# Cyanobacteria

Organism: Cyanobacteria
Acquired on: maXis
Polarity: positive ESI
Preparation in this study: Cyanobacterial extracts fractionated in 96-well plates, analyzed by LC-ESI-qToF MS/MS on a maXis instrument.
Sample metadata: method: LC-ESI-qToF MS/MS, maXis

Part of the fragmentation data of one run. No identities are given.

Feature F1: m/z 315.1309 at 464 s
m/z,intensità
313.326,21
313.275,100
286.141,14
257.267,20
256.264,30
251.199,14
242.261,14
233.191,15
232.098,18
163.142,14
157.021,19
153.169,17
125.134,16
113.136,15
112.118,15
111.118,55
95.087,15
48.009,15

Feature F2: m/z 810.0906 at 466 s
m/z,intensità
632.380,12
486.294,22
467.319,11
467.258,11
466.336,19
465.331,80
461.284,13
458.297,15
448.352,11
370.302,14
369.297,100
325.212,30
298.218,15
297.218,26
293.190,11
288.060,12
228.161,36
194.118,14

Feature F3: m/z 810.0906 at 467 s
m/z,intensità
500.294,8
487.295,12
486.297,24
467.358,8
466.339,13
465.338,100
462.346,9
458.298,9
370.301,8
369.297,43
350.961,9
302.944,7
298.220,12
297.217,44
229.165,7
228.158,36
212.131,11
190.087,7

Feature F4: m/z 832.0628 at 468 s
m/z,intensità
830.464,25
758.457,28
757.440,54
709.360,46
708.357,100
692.360,27
614.389,37
470.232,22
453.217,27
452.219,48
377.179,19
290.174,25

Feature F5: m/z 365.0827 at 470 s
m/z,intensità
360.246,57
359.238,66
350.264,55
345.206,60
323.877,56
317.062,62
311.118,100
306.948,55
302.176,57
298.688,55
294.678,70
286.307,65
276.230,60
223.044,55
190.920,71
149.125,56
139.059,56
95.088,74

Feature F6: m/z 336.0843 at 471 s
m/z,intensità
333.300,10
322.278,13
293.203,9
225.131,23
224.130,100
221.184,13
209.106,11
198.156,12
195.090,12
194.084,11
182.116,12
178.124,11
160.134,11
152.106,12
151.107,11
110.100,10
109.102,9
107.084,12

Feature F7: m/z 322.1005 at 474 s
m/z,intensità
320.227,86
305.054,55
277.216,83
270.868,86
251.126,74
245.223,89
236.032,67
197.188,80
193.131,71
188.122,59
171.128,100
166.887,61
137.130,73
135.119,70
98.987,64

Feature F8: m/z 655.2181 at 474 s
m/z,intensità
653.383,5
652.842,4
651.383,4
500.868,4
439.705,4
411.158,4
355.171,4
354.269,14
353.266,45
351.188,4
337.274,4
327.278,7
326.274,25
325.272,100
325.060,4
322.260,4
311.223,4
245.048,5

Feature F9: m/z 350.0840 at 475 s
m/z,intensità
348.271,36
335.292,100
333.252,35
331.293,35
322.078,33
316.289,36
314.284,40
313.309,36
313.274,55
298.248,37
240.249,32
239.236,90
193.104,34
189.131,34
137.130,32
131.003,38
112.027,34
66.983,34

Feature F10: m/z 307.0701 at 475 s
m/z,intensità
305.156,100
294.018,14
288.766,14
255.148,17
219.987,19
198.955,14
186.988,14
161.138,16

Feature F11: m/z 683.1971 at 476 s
m/z,intensità
681.312,8
624.084,8
615.384,8
462.161,7
438.337,8
408.914,8
400.231,8
398.235,7
369.300,8
356.285,7
355.270,8
354.266,31
354.176,8
353.265,100
352.271,8
323.139,7
226.952,7
158.962,12

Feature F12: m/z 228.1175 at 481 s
m/z,intensità
226.152,41
221.152,42
210.228,52
203.165,49
186.957,78
186.130,40
184.096,42
172.119,47
166.964,45
163.937,41
161.970,38
149.013,39
146.926,36
145.928,100
130.996,37
97.103,53
96.940,40
96.090,51

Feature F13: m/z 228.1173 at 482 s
m/z,intensità
226.053,71
221.087,49
210.221,44
204.971,52
201.979,53
194.142,45
191.184,44
185.134,51
185.112,60
165.090,53
163.940,97
163.033,58
158.970,46
156.072,51
145.932,52
128.950,100
114.944,51
98.094,49

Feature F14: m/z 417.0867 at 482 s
m/z,intensità
415.342,64
399.330,65
377.378,65
355.678,58
355.329,55
350.204,69
349.181,100
313.203,65
229.124,64
226.955,57
194.980,85
191.101,58
150.997,80
149.022,82
143.104,54
124.121,64
109.079,65
107.090,91

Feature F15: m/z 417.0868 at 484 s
m/z,intensità
415.305,30
415.164,21
401.307,19
355.044,20
345.146,20
341.297,22
339.282,100
333.725,24
310.178,20
302.242,41
296.193,19
283.260,23
282.898,22
264.965,21
237.153,24
236.966,20
205.196,19
105.069,24

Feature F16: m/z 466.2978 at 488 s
m/z,intensità
466.294,66
464.311,93
463.784,82
463.286,95
448.381,100
447.833,55
446.364,58
423.202,53
422.179,62
396.961,85
394.751,64
393.858,61
391.082,62
360.207,66
256.166,54
222.910,53
220.123,64
177.118,62

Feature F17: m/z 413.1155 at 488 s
m/z,intensità
411.301,97
399.325,67
385.283,71
383.309,78
382.370,80
381.336,62
376.220,100
362.231,65
361.190,68
343.248,64
326.191,62
314.215,65
303.242,64
245.082,65
223.130,61
207.139,65
137.057,65
131.085,81

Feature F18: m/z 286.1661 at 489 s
m/z,intensità
284.331,100
284.295,53
283.689,34
267.260,34
248.152,34
247.243,38
230.078,33
228.249,43
220.939,59
219.219,35
195.184,39
146.115,67
136.071,40
130.075,41
126.140,58
119.089,47
114.137,40
113.134,33

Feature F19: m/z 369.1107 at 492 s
m/z,intensità
367.285,72
367.240,75
366.268,98
366.223,72
350.159,77
348.294,100
345.220,66
323.350,66
321.117,94
309.199,74
301.144,70
300.888,79
267.263,85
201.162,68
199.166,74
177.113,83
143.883,94
111.043,70

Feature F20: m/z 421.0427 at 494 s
m/z,intensità
419.274,100
419.147,22
418.161,23
374.138,23
363.190,21
340.305,23
339.287,22
321.713,23
294.124,23
291.695,30
288.919,22
223.130,31
220.927,22
210.943,23
203.029,23
199.104,29
154.055,21
153.054,26

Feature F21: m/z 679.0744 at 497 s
m/z,intensità
675.780,38
407.322,41
402.252,43
396.137,44
366.269,38
363.198,38
351.286,100
350.309,57
349.276,42
326.903,41
311.076,42
308.928,41
303.305,38
301.183,39
226.953,45
209.120,39
184.061,40
173.123,42

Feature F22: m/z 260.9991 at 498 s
m/z,intensità
259.285,65
259.185,64
259.078,76
258.278,75
204.954,69
178.070,67
167.191,75
149.013,87
141.990,100

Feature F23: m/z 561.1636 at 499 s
m/z,intensità
559.327,90
559.192,100
558.192,74
470.317,64
448.237,67
412.289,60
386.339,63
358.181,80
356.906,64
297.173,66
288.945,66
263.128,71
243.220,84
221.113,67
204.069,64
200.950,71
165.026,60
160.129,70

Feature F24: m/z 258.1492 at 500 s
m/z,intensità
256.290,66
256.265,48
240.151,66
239.149,60
225.094,71
217.127,85
213.041,71
212.867,60
211.120,86
208.965,60
189.161,83
158.945,91
155.032,100
143.955,62
133.086,69
117.069,69

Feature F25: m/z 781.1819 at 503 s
m/z,intensità
633.411,5
580.197,5
579.444,5
424.270,7
423.268,7
422.256,23
421.255,100
419.318,6
385.322,5
384.316,12
383.310,23
361.237,8
345.350,5
339.286,7
226.953,6
171.064,5
153.059,5
125.056,5

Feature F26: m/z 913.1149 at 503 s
m/z,intensità
910.603,7
658.779,7
554.255,58
553.662,7
553.253,100
553.184,7
552.936,7
539.170,7
425.392,7
383.313,15
378.075,6
373.272,7
315.087,6
257.170,7
226.952,7
193.142,7
137.062,8
108.083,7

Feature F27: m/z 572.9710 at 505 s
m/z,intensità
570.226,66
569.307,47
542.322,50
509.320,100
499.248,49
466.269,49
447.008,51
439.241,46
350.893,53
341.216,62
314.681,67
242.110,47
217.145,54
203.069,48
201.015,43
183.958,50
173.133,64
165.049,52

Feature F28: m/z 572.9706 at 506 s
m/z,intensità
571.300,37
570.324,34
569.362,36
569.306,35
549.333,38
535.599,49
511.312,59
509.310,100
508.296,35
495.349,37
489.285,48
475.328,41
468.010,33
421.215,38
291.226,37
247.146,33
187.111,32
136.080,36

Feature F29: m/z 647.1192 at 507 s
m/z,intensità
592.029,9
577.347,7
529.445,9
490.266,9
447.896,7
399.351,7
378.907,9
374.888,8
352.180,8
338.109,7
336.221,27
335.219,100
332.243,7
293.121,7
251.176,9
223.097,9
215.146,9
170.035,9

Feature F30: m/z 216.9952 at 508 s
m/z,intensità
215.126,23
205.148,19
198.103,16
196.122,17
193.095,22
189.997,15
187.217,25
187.187,17
187.133,100
178.190,16
178.129,22
159.103,14
157.053,14
142.058,21
131.000,16
125.134,19
112.992,28
98.975,13
